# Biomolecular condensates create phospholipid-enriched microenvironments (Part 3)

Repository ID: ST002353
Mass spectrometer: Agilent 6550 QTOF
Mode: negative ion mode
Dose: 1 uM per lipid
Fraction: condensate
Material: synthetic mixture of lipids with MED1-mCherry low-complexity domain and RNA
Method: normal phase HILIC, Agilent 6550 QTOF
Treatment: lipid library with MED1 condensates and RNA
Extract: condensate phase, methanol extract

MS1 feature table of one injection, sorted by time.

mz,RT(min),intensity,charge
717.064,25.70,4.4e3,-
233.044,25.72,2.8e4,-
236.041,25.72,1.2e4,-
235.042,25.72,1.1e4,-
277.049,25.72,8.7e3,-
127.002,25.72,8.3e3,-
259.000,25.72,5.6e3,-
681.067,25.74,5.2e3,-
205.030,25.74,4.5e3,-
172.029,25.75,7.8e3,-
285.044,25.75,4.2e3,-
164.042,25.77,1.5e4,-
163.040,25.77,1.3e4,-
278.035,25.77,5.0e3,-
485.200,25.77,4.9e3,-
169.050,25.77,3.8e3,-
306.047,25.79,4.4e4,-
42.002,25.79,1.8e4,-
132.014,25.79,6.4e3,-
413.195,25.79,5.7e3,-
257.104,25.79,4.2e3,-
436.979,25.80,1.2e4,1
440.990,25.80,5.7e3,-
463.013,25.80,4.5e3,-
221.081,25.80,4.2e3,-
251.093,25.82,4.7e4,-
325.166,25.82,1.6e4,1
155.071,25.82,1.2e4,-
235.096,25.82,1.2e4,-
236.104,25.82,7.8e3,-
213.076,25.82,5.7e3,-
981.018,25.82,5.0e3,-
770.995,25.82,4.9e3,-
181.087,25.84,2.4e4,-
219.102,25.84,2.2e4,1
369.192,25.84,2.1e4,1
252.133,25.84,2.1e4,-
194.090,25.84,2.0e4,-
655.420,25.84,1.8e4,1
179.071,25.84,1.8e4,-
418.031,25.84,1.7e4,-
265.180,25.84,1.7e4,-
281.155,25.84,1.6e4,-
395.243,25.84,1.6e4,-
340.006,25.84,1.5e4,-
339.181,25.84,1.5e4,-
167.071,25.84,1.4e4,-
263.164,25.84,1.4e4,-
228.134,25.84,1.3e4,-
367.177,25.84,1.3e4,-
145.098,25.84,1.1e4,-
235.133,25.84,1.1e4,-
270.142,25.84,9.3e3,-
368.215,25.84,9.1e3,-
211.098,25.84,8.6e3,-
226.146,25.84,8.5e3,-
285.170,25.84,8.4e3,-
266.149,25.84,8.3e3,-
198.040,25.84,8.0e3,-
341.196,25.84,7.9e3,-
266.111,25.84,7.9e3,-
299.149,25.84,7.8e3,-
313.164,25.84,7.5e3,-
434.947,25.84,7.3e3,-
336.973,25.84,7.0e3,-
166.062,25.84,6.9e3,-
353.196,25.84,6.4e3,-
165.092,25.84,5.7e3,-
391.163,25.84,5.3e3,-
355.175,25.84,5.3e3,-
169.087,25.84,5.3e3,-
214.050,25.84,5.1e3,-
486.955,25.84,5.0e3,-
308.159,25.84,3.9e3,-
381.011,25.85,4.2e4,1
352.944,25.85,2.9e4,-
254.969,25.85,2.6e4,-
404.951,25.85,2.5e4,-
237.147,25.85,2.1e4,1
229.012,25.85,2.1e4,-
283.155,25.85,1.9e4,-
142.976,25.85,1.7e4,-
478.988,25.85,1.4e4,-
197.081,25.85,1.4e4,-
283.059,25.85,1.4e4,-
254.147,25.85,1.4e4,-
297.170,25.85,1.2e4,-
209.081,25.85,1.2e4,-
502.928,25.85,1.1e4,-
279.160,25.85,1.1e4,-
345.053,25.85,1.1e4,-
347.127,25.85,1.0e4,-
325.196,25.85,1.0e4,-
238.996,25.85,9.9e3,-
283.118,25.85,9.5e3,-
168.030,25.85,9.4e3,-
351.180,25.85,8.8e3,-
267.122,25.85,8.7e3,-
249.114,25.85,8.5e3,-
213.113,25.85,8.5e3,-
388.980,25.85,8.2e3,-
421.163,25.85,8.1e3,-
327.180,25.85,8.0e3,-
225.079,25.85,7.7e3,-
576.965,25.85,7.7e3,-
138.020,25.85,7.0e3,-
282.106,25.85,6.7e3,-
786.968,25.85,6.6e3,-
267.158,25.85,5.7e3,-
136.016,25.85,5.5e3,-
341.161,25.85,5.3e3,-
416.023,25.85,4.7e3,-
201.113,25.85,4.0e3,-
458.990,25.85,3.9e3,-
399.200,25.87,2.0e4,-
131.071,25.87,1.7e4,-
117.057,25.87,1.5e4,-
151.076,25.87,1.2e4,-
115.040,25.87,1.2e4,-
345.151,25.87,1.2e4,-
227.093,25.87,1.1e4,-
711.056,25.87,1.0e4,-
183.003,25.87,8.0e3,-
213.036,25.87,7.6e3,-
147.066,25.87,7.3e3,-
183.066,25.87,6.4e3,-
687.116,25.87,5.5e3,-
127.041,25.87,5.3e3,-
351.021,25.88,2.1e4,-
103.024,25.88,2.0e4,-
429.211,25.88,2.0e4,-
673.100,25.88,1.7e4,-
416.198,25.88,1.5e4,-
132.036,25.88,1.2e4,-
347.168,25.88,1.0e4,-
428.214,25.88,9.0e3,-
179.016,25.88,9.0e3,-
649.159,25.88,8.8e3,-
398.202,25.88,8.3e3,-
413.206,25.88,7.6e3,-
101.024,25.88,7.0e3,-
659.085,25.90,2.0e4,-
159.066,25.90,1.5e4,-
365.034,25.90,1.1e4,-
308.106,25.90,8.3e3,-
259.003,25.90,8.2e3,-
280.043,25.90,8.2e3,-
143.034,25.90,7.8e3,-
695.082,25.90,7.2e3,-
139.998,25.90,7.0e3,-
207.046,25.90,6.1e3,-
635.144,25.92,2.9e4,1
192.032,25.92,2.5e4,-
657.126,25.92,2.0e4,-
236.037,25.92,1.6e4,-
209.028,25.92,1.4e4,-
275.056,25.92,1.2e4,-
326.989,25.92,1.1e4,-
147.030,25.92,9.6e3,-
115.004,25.92,8.2e3,-
205.024,25.92,8.1e3,-
987.172,25.92,7.6e3,-
131.944,25.92,7.4e3,-
465.112,25.92,7.2e3,-
255.194,25.92,6.0e3,-
201.026,25.93,9.9e3,-
102.006,25.93,8.8e3,-
103.039,25.93,7.6e3,-
235.161,25.95,1.4e4,-
55.019,25.95,9.3e3,-
464.116,25.95,7.0e3,-
203.035,25.97,9.6e3,-
192.991,25.97,9.1e3,-
367.003,25.97,8.5e3,-
281.159,25.97,7.1e3,-
320.059,25.97,6.4e3,-
162.043,25.98,9.2e3,-
287.037,25.98,8.8e3,-
165.020,25.98,8.7e3,-
326.993,26.00,1.2e4,-
951.175,26.00,8.1e3,-
408.992,26.00,7.4e3,-
247.037,26.00,6.5e3,-
973.156,26.02,1.0e4,-
249.033,26.02,8.1e3,-
349.057,26.03,1.7e4,-
249.185,26.03,1.1e4,-
34.968,26.03,7.9e3,-
222.017,26.03,7.8e3,-
285.076,26.03,7.1e3,-
225.078,26.03,7.0e3,-
643.111,26.05,2.9e4,-
158.940,26.05,1.2e4,-
208.032,26.05,7.6e3,-
674.041,26.07,8.0e3,-
213.149,26.07,7.2e3,-
204.033,26.07,7.2e3,-
243.152,26.07,7.0e3,-
623.130,26.08,7.7e3,-
445.106,26.10,8.4e3,-
